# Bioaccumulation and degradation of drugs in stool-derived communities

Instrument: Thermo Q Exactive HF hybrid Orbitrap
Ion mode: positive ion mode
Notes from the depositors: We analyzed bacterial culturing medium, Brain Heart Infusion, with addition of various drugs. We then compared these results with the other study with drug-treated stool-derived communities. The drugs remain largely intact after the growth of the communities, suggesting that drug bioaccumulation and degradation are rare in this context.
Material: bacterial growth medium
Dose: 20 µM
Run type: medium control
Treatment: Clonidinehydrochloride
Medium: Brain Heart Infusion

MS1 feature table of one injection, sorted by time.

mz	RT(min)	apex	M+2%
129.1023	1.02	2.1e6	-
217.1182	1.02	8.4e5	-
144.0655	1.02	5.9e5	-
378.2011	1.02	5.4e5	-
184.0967	1.03	1.3e6	-
229.0441	1.03	5.3e5	-
461.0392	1.04	3.7e6	-
459.0420	1.04	2.7e6	-
257.1497	1.04	2.6e6	-
140.0706	1.04	2.5e6	-
245.1495	1.04	2.0e6	-
352.1843	1.04	1.8e6	-
259.1078	1.04	1.3e6	-
265.1910	1.04	1.3e6	-
289.1758	1.04	8.4e5	-
196.1525	1.04	7.3e5	-
200.1393	1.04	6.1e5	-
267.1336	1.04	4.6e5	-
232.0355	1.04	4.4e6	-
232.0393	1.04	2.3e6	-
298.1161	1.04	2.1e6	-
428.2585	1.04	2.0e6	-
277.1182	1.04	1.8e6	-
146.1176	1.04	1.8e6	-
463.0363	1.04	1.1e6	-
229.0166	1.04	1.1e6	-
212.1281	1.04	1.1e6	-
188.0918	1.04	7.1e5	-
125.1074	1.04	5.5e5	-
118.4504	1.04	3.6e5	-
139.0503	1.05	1.5e6	-
228.0867	1.05	8.9e5	-
274.1763	1.05	7.5e5	-
197.0922	1.06	3.4e6	-
232.0432	1.06	1.6e6	-
231.9966	1.06	1.4e6	-
154.0499	1.06	7.6e5	-
522.1639	1.06	5.6e5	-
127.0867	1.06	3.3e5	-
215.1390	1.06	4.4e6	-
